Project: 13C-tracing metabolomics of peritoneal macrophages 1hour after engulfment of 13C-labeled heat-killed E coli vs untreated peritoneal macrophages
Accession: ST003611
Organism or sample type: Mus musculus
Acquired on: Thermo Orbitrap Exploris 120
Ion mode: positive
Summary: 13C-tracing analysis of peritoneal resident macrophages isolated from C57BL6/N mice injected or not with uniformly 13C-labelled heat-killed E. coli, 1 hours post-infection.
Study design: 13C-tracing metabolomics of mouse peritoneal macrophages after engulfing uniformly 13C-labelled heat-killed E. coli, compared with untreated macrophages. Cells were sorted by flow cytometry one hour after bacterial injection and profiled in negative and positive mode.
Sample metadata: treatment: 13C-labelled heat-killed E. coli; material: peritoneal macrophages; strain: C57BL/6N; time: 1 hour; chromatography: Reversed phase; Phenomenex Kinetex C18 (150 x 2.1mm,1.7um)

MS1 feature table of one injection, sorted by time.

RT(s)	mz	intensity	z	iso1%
120	702.563	1.7e5	-	-
120	119.014	1.6e5	-	-
120	235.130	1.6e5	-	-
120	348.274	1.4e5	-	-
120	759.637	1.4e5	-	-
120	195.102	1.3e5	-	-
120	322.186	1.3e5	-	-
120	195.138	1.3e5	-	-
120	375.212	1.1e5	-	-
120	214.601	1.1e5	-	-
120	327.141	1.1e5	-	-
120	329.316	1.1e5	-	-
120	385.167	9.2e4	-	-
120	235.114	9.0e4	-	-
120	114.017	8.6e4	-	-
120	401.245	8.2e4	-	-
120	406.338	7.9e4	-	-
120	397.325	7.9e4	-	-
120	815.563	7.3e4	-	-
120	203.091	7.0e4	-	-
120	888.568	6.7e4	-	-
120	342.373	6.4e4	-	-
120	387.274	1.0e6	1	26
120	480.309	4.3e5	-	-
120	234.114	2.0e5	-	-
120	717.591	1.9e5	-	-
120	357.301	1.8e5	-	-
120	786.655	1.4e5	-	-
120	185.117	1.3e5	-	-
120	223.133	1.0e5	-	-
120	443.241	9.2e4	-	-
120	426.194	8.9e4	-	-
120	216.141	8.8e4	-	-
120	78.505	7.7e4	-	-
120	422.274	6.2e4	-	-
120	253.264	8.5e5	1	20
120	270.316	2.8e5	-	-
120	139.988	2.3e5	-	-
120	799.669	2.3e5	-	-
120	369.263	1.8e5	-	-
120	91.505	1.3e5	-	-
120	120.026	1.0e5	-	-
120	230.106	9.6e4	-	-
120	393.330	8.7e4	-	-
120	351.313	8.7e4	-	-
120	717.622	7.8e4	-	-
120	450.343	7.8e4	-	-
120	729.563	7.7e4	-	-
120	123.081	7.0e4	-	-
121	99.014	2.2e5	-	-
121	385.333	2.0e5	2	41
121	342.278	1.9e5	-	-
121	396.311	1.5e5	-	-
121	399.361	1.2e5	-	-
121	652.382	8.1e4	-	-
121	157.122	7.0e4	-	-
121	181.159	7.0e4	-	-
121	352.291	8.8e5	-	-
121	446.326	2.5e5	-	-
121	155.107	1.9e5	-	-
121	136.022	1.4e5	-	-
121	288.641	1.0e5	-	-
121	251.128	9.6e4	-	-
121	215.128	6.8e4	-	-
121	143.143	4.3e5	-	-
121	701.560	3.8e5	-	-
121	416.337	3.0e5	-	-
121	544.338	2.9e5	1	37
121	316.321	2.4e5	-	-
121	161.154	1.4e5	-	-
121	105.091	1.3e5	-	-
121	241.216	1.0e5	-	-
121	729.591	9.5e4	-	-
121	559.413	8.0e4	-	-
121	385.183	7.7e4	-	-
121	90.410	7.4e4	-	-
121	508.376	6.7e4	-	-
121	128.107	6.6e4	-	-
121	199.130	5.9e4	-	-
121	707.542	7.2e5	-	-
121	725.558	6.5e5	-	-
121	284.295	5.2e5	1	17
121	386.358	2.9e5	-	-
121	720.591	2.8e5	-	-
121	374.326	1.9e5	-	-
121	87.081	1.2e5	-	-
121	155.143	1.2e5	-	-
121	692.523	1.1e5	-	-
121	422.327	9.7e4	-	-
121	584.429	6.7e4	-	-
121	610.335	6.1e4	-	-
121	741.526	6.0e4	-	-
122	481.310	2.9e5	1	28
122	261.110	1.8e5	-	-
122	272.222	1.0e5	-	-
122	265.177	1.0e5	-	-
122	353.294	9.0e4	-	-
122	357.803	9.0e4	-	-
122	408.349	7.3e4	-	-
122	680.414	6.4e4	-	-
